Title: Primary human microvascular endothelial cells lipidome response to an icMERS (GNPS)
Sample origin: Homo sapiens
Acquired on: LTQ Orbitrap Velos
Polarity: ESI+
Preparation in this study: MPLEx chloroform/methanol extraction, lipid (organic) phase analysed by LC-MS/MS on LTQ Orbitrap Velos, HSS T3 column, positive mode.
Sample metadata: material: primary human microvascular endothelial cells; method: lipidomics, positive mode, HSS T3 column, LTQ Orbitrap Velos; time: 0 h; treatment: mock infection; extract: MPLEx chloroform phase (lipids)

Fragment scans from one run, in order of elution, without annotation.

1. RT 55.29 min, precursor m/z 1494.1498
ms2 <- data.frame(x = c(761.699, 735.652, 760.705, 734.674, 762.666, 736.644, 775.690, 749.721, 1437.245, 776.714, 748.688, 774.719, 750.678, 918.765, 944.762, 945.772, 919.852, 943.742, 917.717),
  rel_int = c(100, 92, 63, 62, 54, 52, 15, 13, 9, 9, 9, 8, 7, 5, 5, 5, 4, 3, 3))

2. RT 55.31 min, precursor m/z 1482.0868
ms2 <- data.frame(x = c(735.650, 747.715, 736.606, 734.631, 746.689, 748.795, 721.714, 720.785, 719.767, 762.636, 761.668, 745.734, 763.784, 931.868, 1422.797, 749.621, 775.599, 946.699, 777.715, 737.635, 759.782, 945.937),
  rel_int = c(100, 92, 70, 69, 65, 52, 48, 41, 36, 31, 31, 30, 24, 20, 19, 17, 16, 15, 13, 12, 11, 11))

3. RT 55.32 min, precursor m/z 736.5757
ms2 <- data.frame(x = c(184.074, 185.077, 186.078, 125.000),
  rel_int = c(100, 25, 11, 3))

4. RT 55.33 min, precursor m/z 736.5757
ms2 <- data.frame(x = c(184.114, 185.074, 186.088),
  rel_int = c(100, 27, 11))

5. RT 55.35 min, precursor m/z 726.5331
ms2 <- data.frame(x = c(365.289, 364.317, 366.288, 362.327, 708.605, 363.345, 361.334, 707.664, 585.571),
  rel_int = c(100, 74, 45, 34, 33, 20, 19, 14, 3))

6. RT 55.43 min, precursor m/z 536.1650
ms2 <- data.frame(x = c(281.051, 299.062, 149.045, 415.037, 344.977, 221.085, 326.966, 341.018, 359.029, 147.066, 223.064, 167.056, 225.043, 239.095, 355.071),
  rel_int = c(100, 91, 65, 36, 30, 16, 15, 14, 13, 12, 11, 11, 7, 6, 4))

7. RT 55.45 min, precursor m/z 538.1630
ms2 <- data.frame(x = c(417.035, 283.049, 301.059, 149.045, 281.051, 299.062, 282.052, 300.063, 346.974, 151.042, 361.027, 343.017, 147.066, 221.085, 167.056, 416.037, 328.963, 415.037, 223.067, 150.044, 344.977, 505.105),
  rel_int = c(100, 97, 94, 90, 82, 75, 41, 35, 29, 27, 19, 19, 18, 18, 16, 15, 14, 13, 13, 10, 10, 7))

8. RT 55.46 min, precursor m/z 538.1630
ms2 <- data.frame(x = c(521.146, 505.117, 283.050, 281.057, 282.072, 298.916, 301.053),
  rel_int = c(100, 41, 11, 7, 4, 2, 2))

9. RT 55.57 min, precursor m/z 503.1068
ms2 <- data.frame(x = c(149.045, 281.051, 299.062, 344.977, 415.037, 326.966, 221.085, 147.066, 167.056, 359.029, 341.018, 239.095, 264.268, 233.117, 399.005, 280.265, 205.122),
  rel_int = c(100, 72, 63, 40, 37, 23, 21, 18, 17, 14, 13, 8, 6, 3, 3, 2, 2))

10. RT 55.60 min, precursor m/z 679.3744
ms2 <- data.frame(x = c(323.330, 662.431, 322.022, 305.370, 623.471, 661.708, 660.657, 567.513, 209.207),
  rel_int = c(100, 70, 38, 21, 17, 16, 4, 2, 2))

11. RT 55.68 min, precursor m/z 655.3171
ms2 <- data.frame(x = c(638.300, 281.240, 339.970, 637.675, 636.755, 341.327, 263.231, 553.488, 371.266, 599.442, 342.335, 145.087, 281.898, 137.133, 157.179, 213.195, 185.194),
  rel_int = c(100, 97, 35, 32, 10, 9, 8, 7, 6, 4, 3, 2, 2, 2, 2, 2, 2))

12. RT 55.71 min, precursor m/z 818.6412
ms2 <- data.frame(x = c(677.632, 633.667, 184.016, 760.754, 759.628, 552.393, 758.804, 632.664, 631.858),
  rel_int = c(100, 85, 80, 57, 18, 9, 7, 6, 4))

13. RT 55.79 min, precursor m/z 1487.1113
ms2 <- data.frame(x = c(910.630, 769.708, 859.743, 732.514, 884.769, 885.633, 768.668, 719.935, 1204.029, 743.755, 724.693, 720.540, 913.785, 901.848, 783.690, 650.875, 760.493, 803.758),
  rel_int = c(100, 41, 25, 17, 17, 15, 14, 13, 12, 12, 10, 10, 9, 6, 6, 5, 5, 4))

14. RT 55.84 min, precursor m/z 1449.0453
ms2 <- data.frame(x = c(724.542, 725.561, 364.251, 947.811, 361.285, 365.244, 946.851, 583.480, 584.513, 706.567, 707.617, 362.232, 484.368),
  rel_int = c(100, 90, 33, 23, 12, 10, 10, 9, 8, 6, 4, 4, 3))

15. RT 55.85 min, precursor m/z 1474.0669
ms2 <- data.frame(x = c(750.695, 768.764, 724.675, 706.688, 361.389, 801.176, 1074.379, 364.171, 782.819, 714.744, 431.307, 946.707, 889.823, 609.716, 389.383),
  rel_int = c(100, 43, 41, 20, 13, 13, 11, 11, 6, 5, 5, 5, 4, 3, 2))

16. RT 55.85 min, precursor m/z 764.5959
ms2 <- data.frame(x = c(184.074, 186.078, 185.077, 187.081, 125.000),
  rel_int = c(100, 44, 42, 9, 4))

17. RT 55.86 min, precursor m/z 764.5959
ms2 <- data.frame(x = c(184.072, 186.028, 185.056, 187.065, 721.553, 188.120),
  rel_int = c(100, 52, 52, 13, 5, 2))

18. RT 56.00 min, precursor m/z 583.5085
ms2 <- data.frame(x = c(279.293, 527.416, 565.554, 269.334, 491.527, 285.243, 203.257, 267.282, 509.585, 566.494, 277.326, 471.384, 201.243, 547.560, 261.320, 135.077, 287.318, 199.187, 171.167, 131.114, 271.186, 369.437),
  rel_int = c(100, 62, 43, 19, 15, 14, 8, 8, 7, 7, 7, 6, 5, 5, 5, 5, 5, 4, 4, 4, 4, 4))

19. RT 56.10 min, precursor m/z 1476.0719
ms2 <- data.frame(x = c(716.743, 760.665, 690.659, 726.606, 730.724, 744.898, 706.884, 742.819, 751.734, 975.050, 770.771, 707.763, 786.718, 750.591, 725.621, 773.996, 732.772, 1257.179, 774.759, 1415.777, 810.573, 761.275),
  rel_int = c(100, 69, 57, 45, 38, 30, 26, 26, 22, 21, 19, 17, 15, 12, 12, 11, 11, 11, 11, 10, 9, 9))

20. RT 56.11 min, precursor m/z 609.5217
ms2 <- data.frame(x = c(553.398, 552.503, 279.290, 591.645, 305.266, 551.707, 497.449, 496.363, 355.192, 592.572, 285.315, 269.256, 535.623, 590.812, 573.706),
  rel_int = c(100, 22, 20, 14, 11, 10, 10, 5, 5, 4, 3, 3, 2, 2, 2))

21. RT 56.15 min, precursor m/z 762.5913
ms2 <- data.frame(x = c(184.094, 185.061, 186.096, 378.284),
  rel_int = c(100, 27, 10, 2))

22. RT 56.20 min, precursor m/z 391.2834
ms2 <- data.frame(x = c(149.004, 292.316, 279.139, 293.295, 113.116, 167.046, 261.081, 373.314),
  rel_int = c(100, 87, 82, 69, 25, 20, 9, 5))

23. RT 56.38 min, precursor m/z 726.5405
ms2 <- data.frame(x = c(585.550, 390.273, 365.274, 364.292, 366.268, 708.548, 362.297, 363.274, 337.275, 361.292),
  rel_int = c(100, 15, 14, 13, 7, 6, 5, 3, 3, 3))

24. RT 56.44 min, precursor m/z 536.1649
ms2 <- data.frame(x = c(281.052, 299.062, 415.037, 149.045, 344.977, 341.019, 221.085, 359.029, 223.064, 326.967, 147.066, 167.056, 239.096, 225.044, 355.071, 503.109),
  rel_int = c(100, 92, 57, 55, 20, 15, 15, 14, 12, 11, 11, 9, 5, 4, 3, 2))

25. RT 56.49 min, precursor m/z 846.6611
ms2 <- data.frame(x = c(661.740, 787.622, 788.744, 184.006, 705.622, 761.672, 663.633, 564.222, 660.704, 562.220, 659.804, 605.639, 828.737, 761.001, 748.651, 475.245, 786.960, 829.821, 679.640, 659.142, 582.268, 703.717),
  rel_int = c(100, 58, 34, 31, 28, 28, 17, 13, 10, 9, 8, 6, 5, 4, 4, 4, 4, 3, 3, 3, 3, 3))

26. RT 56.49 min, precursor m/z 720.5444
ms2 <- data.frame(x = c(184.074, 579.526, 185.077, 280.300, 186.078, 578.521, 577.519),
  rel_int = c(100, 31, 11, 9, 4, 4, 3))

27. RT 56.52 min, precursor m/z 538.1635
ms2 <- data.frame(x = c(417.035, 301.059, 283.049, 281.052, 149.045, 299.062, 282.052, 300.063, 505.107, 151.042, 343.016, 416.038, 361.027, 415.038, 221.084, 346.974, 147.066, 223.067, 359.028, 150.044, 167.056, 328.962),
  rel_int = c(100, 75, 73, 68, 59, 58, 29, 25, 23, 17, 17, 16, 14, 13, 13, 13, 11, 10, 8, 8, 7, 6))

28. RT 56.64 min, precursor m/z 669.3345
ms2 <- data.frame(x = c(295.262, 652.198, 339.987, 277.224, 650.801, 650.136),
  rel_int = c(100, 97, 34, 12, 3, 2))

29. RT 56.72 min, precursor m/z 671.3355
ms2 <- data.frame(x = c(654.386, 295.288, 297.336, 296.301, 342.018, 653.628, 340.109, 652.651, 341.110),
  rel_int = c(100, 54, 23, 20, 17, 16, 11, 6, 5))

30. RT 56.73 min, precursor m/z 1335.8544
ms2 <- data.frame(x = c(810.677, 1317.914, 952.795, 1114.947, 1132.923, 796.728, 1278.597, 1256.198, 770.760, 719.728, 812.699, 1075.867, 784.681, 971.955, 798.444, 1131.949, 628.642, 787.591, 780.775, 1318.891, 1115.900, 1061.751),
  rel_int = c(100, 90, 80, 80, 68, 62, 54, 41, 38, 37, 37, 36, 34, 34, 32, 32, 32, 31, 31, 28, 26, 26))
